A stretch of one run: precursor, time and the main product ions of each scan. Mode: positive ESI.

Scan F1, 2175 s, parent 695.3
ProductMz|height
347.1|0.043
481.2|0.066
482.0|0.077
483.0|0.132
491.4|0.034
577.0|0.083
578.1|0.206
579.0|0.091
595.0|0.165
596.0|0.804
597.2|0.181
622.9|0.081
677.5|0.087
695.2|1.000

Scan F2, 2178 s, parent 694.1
ProductMz|height
381.2|0.053
482.0|0.258
482.9|0.049
577.1|0.443
595.1|1.000
622.3|0.090
694.2|0.731

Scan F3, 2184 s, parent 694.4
ProductMz|height
480.0|0.060
482.0|0.233
483.1|0.041
577.1|0.233
578.1|0.092
595.1|0.716
596.0|0.226
622.0|0.039
623.1|0.029
694.2|1.000

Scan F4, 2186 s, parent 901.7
ProductMz|height
660.3|0.033
749.1|0.026
757.9|0.012
769.4|0.006
842.8|0.013
855.3|0.019
901.7|1.000

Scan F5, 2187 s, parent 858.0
ProductMz|height
506.3|0.782
659.1|1.000
772.9|0.429
799.8|0.320
821.4|0.411
826.4|0.567
856.2|0.675
858.1|0.712

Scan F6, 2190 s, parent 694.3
ProductMz|height
481.3|0.061
482.1|0.219
577.1|0.409
578.1|0.138
594.3|0.096
595.0|1.000
596.0|0.370
621.9|0.109
694.2|0.836

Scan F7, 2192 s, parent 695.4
ProductMz|height
413.2|0.031
480.2|0.037
482.3|0.128
483.1|0.088
483.9|0.036
525.3|0.026
554.2|0.041
577.1|0.111
577.9|0.194
579.1|0.022
595.0|0.118
596.1|0.475
597.0|0.172
623.0|0.084
678.7|0.049
695.2|1.000

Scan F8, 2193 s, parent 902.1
ProductMz|height
572.0|0.030
688.8|0.020
772.3|0.008
822.6|0.014
834.8|0.009
842.3|0.009
865.1|0.052
884.2|0.021
902.2|1.000

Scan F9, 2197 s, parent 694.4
ProductMz|height
482.1|0.166
483.0|0.037
577.0|0.233
577.9|0.047
595.0|0.667
596.1|0.357
622.2|0.060
694.2|1.000

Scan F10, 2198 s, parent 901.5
ProductMz|height
382.9|0.013
507.2|0.020
542.1|0.021
565.0|0.011
574.2|0.015
593.3|0.019
644.2|0.026
727.3|0.007
742.3|0.009
755.2|0.007
776.0|0.017
797.8|0.014
820.3|0.013
883.1|0.052
884.5|0.011
901.7|1.000

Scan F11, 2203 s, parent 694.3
ProductMz|height
480.1|0.050
482.0|0.324
577.0|0.382
578.1|0.172
595.0|1.000
596.1|0.421
622.3|0.045
648.4|0.054
694.2|0.943

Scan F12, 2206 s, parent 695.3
ProductMz|height
308.2|0.078
381.1|0.051
481.0|0.117
482.1|0.147
482.9|0.064
576.7|0.223
578.1|0.214
578.9|0.048
595.1|0.480
596.2|1.000
597.4|0.189
622.3|0.100
693.4|0.050
695.2|0.919

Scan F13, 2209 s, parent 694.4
ProductMz|height
464.6|0.041
480.3|0.040
482.0|0.201
483.0|0.037
577.0|0.318
578.2|0.059
595.0|0.867
596.1|0.388
622.1|0.042
694.2|1.000

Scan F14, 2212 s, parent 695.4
ProductMz|height
345.1|0.060
483.0|0.145
578.1|0.230
579.0|0.024
595.0|0.094
596.2|0.445
597.0|0.172
623.2|0.048
650.4|0.049
695.3|1.000

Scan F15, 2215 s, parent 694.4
ProductMz|height
380.9|0.037
481.1|0.041
482.0|0.159
483.1|0.042
577.0|0.198
578.1|0.115
595.1|0.682
596.0|0.351
622.1|0.036
694.2|1.000

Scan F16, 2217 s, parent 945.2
ProductMz|height
311.1|1.000
596.9|0.624
615.0|0.252
617.3|0.140
622.0|0.422
731.1|0.665
742.3|0.642
758.5|0.190
762.4|0.427
810.1|0.365
864.1|0.772
901.9|0.820
909.4|0.141
912.1|0.331
945.2|0.716

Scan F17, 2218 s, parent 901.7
ProductMz|height
506.1|0.011
585.2|0.023
600.9|0.011
631.9|0.008
671.0|0.025
752.0|0.026
752.9|0.007
757.2|0.015
765.0|0.018
784.2|0.010
816.1|0.037
817.0|0.005
827.8|0.012
883.5|0.014
901.7|1.000

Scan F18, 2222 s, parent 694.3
ProductMz|height
381.0|0.050
480.0|0.057
482.1|0.367
483.0|0.107
577.1|0.295
578.1|0.190
595.0|0.960
596.1|0.429
622.3|0.075
623.1|0.066
694.2|1.000

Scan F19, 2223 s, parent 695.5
ProductMz|height
381.1|0.024
442.0|0.020
481.2|0.102
482.0|0.039
483.0|0.142
484.0|0.040
577.3|0.038
578.0|0.209
594.7|0.088
596.0|0.421
597.0|0.146
624.0|0.045
695.2|1.000

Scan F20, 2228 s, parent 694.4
ProductMz|height
479.9|0.044
482.1|0.134
483.1|0.090
577.0|0.345
578.1|0.145
595.1|1.000
596.0|0.369
622.1|0.053
623.0|0.040
694.1|0.884

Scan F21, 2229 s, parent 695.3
ProductMz|height
386.6|0.050
403.3|0.029
412.5|0.046
453.0|0.045
481.0|0.032
483.0|0.185
549.2|0.041
550.3|0.024
578.2|0.250
578.9|0.037
594.9|0.065
596.1|0.467
597.2|0.156
627.1|0.034
676.6|0.035
695.2|1.000

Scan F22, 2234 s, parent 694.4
ProductMz|height
482.0|0.135
483.0|0.065
577.0|0.408
578.2|0.071
595.0|0.800
596.1|0.472
622.1|0.077
623.1|0.042
648.3|0.059
694.1|1.000

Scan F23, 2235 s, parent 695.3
ProductMz|height
383.1|0.058
481.1|0.196
483.0|0.139
554.9|0.046
577.1|0.043
578.1|0.400
579.0|0.139
595.2|0.889
596.1|1.000
597.1|0.379
623.5|0.148
648.5|0.082
695.2|0.979

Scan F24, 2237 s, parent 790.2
ProductMz|height
306.7|0.410
353.0|0.235
460.4|0.219
506.2|0.335
506.9|0.591
529.1|0.100
577.1|0.924
634.0|0.521
713.0|0.310
722.2|0.457
725.6|1.000
730.1|0.373
771.6|0.195

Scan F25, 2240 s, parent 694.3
ProductMz|height
423.3|0.043
482.0|0.226
502.2|0.046
577.0|0.453
578.0|0.136
595.1|0.852
596.0|0.276
622.0|0.099
622.9|0.038
694.2|1.000

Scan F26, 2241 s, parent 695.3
ProductMz|height
341.0|0.106
482.4|0.127
483.1|0.113
484.3|0.034
526.7|0.059
577.1|0.157
578.1|0.213
595.2|0.323
596.2|0.793
597.3|0.048
649.4|0.041
650.2|0.062
695.3|1.000

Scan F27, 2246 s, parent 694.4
ProductMz|height
480.1|0.067
481.9|0.244
482.8|0.052
562.2|0.039
577.1|0.351
578.1|0.142
595.0|0.837
596.0|0.247
622.2|0.170
676.9|0.041
694.3|1.000

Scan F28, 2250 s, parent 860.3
ProductMz|height
527.9|0.641
562.2|0.134
588.2|0.141
698.5|0.177
710.9|0.343
790.6|0.207
827.2|0.612
860.5|1.000

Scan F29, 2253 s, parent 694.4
ProductMz|height
381.0|0.071
454.0|0.037
480.0|0.060
482.1|0.244
483.0|0.085
577.1|0.226
578.0|0.065
595.0|0.772
596.0|0.362
622.1|0.092
694.2|1.000

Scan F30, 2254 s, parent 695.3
ProductMz|height
381.9|0.060
413.7|0.054
480.6|0.045
577.1|0.189
578.1|0.122
579.2|0.058
594.2|0.040
595.2|0.118
596.0|1.000
597.1|0.156
624.4|0.071
695.2|0.922

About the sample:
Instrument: LCQ Classic
Preparation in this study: Cyanobacterial extracts fractionated into nine fractions by polarity; LC-MS/MS on an LCQ Classic.
This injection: material: barbamide; run type: standard
Dataset: Molecular networking as a dereplication strategy-Figure 3
MassIVE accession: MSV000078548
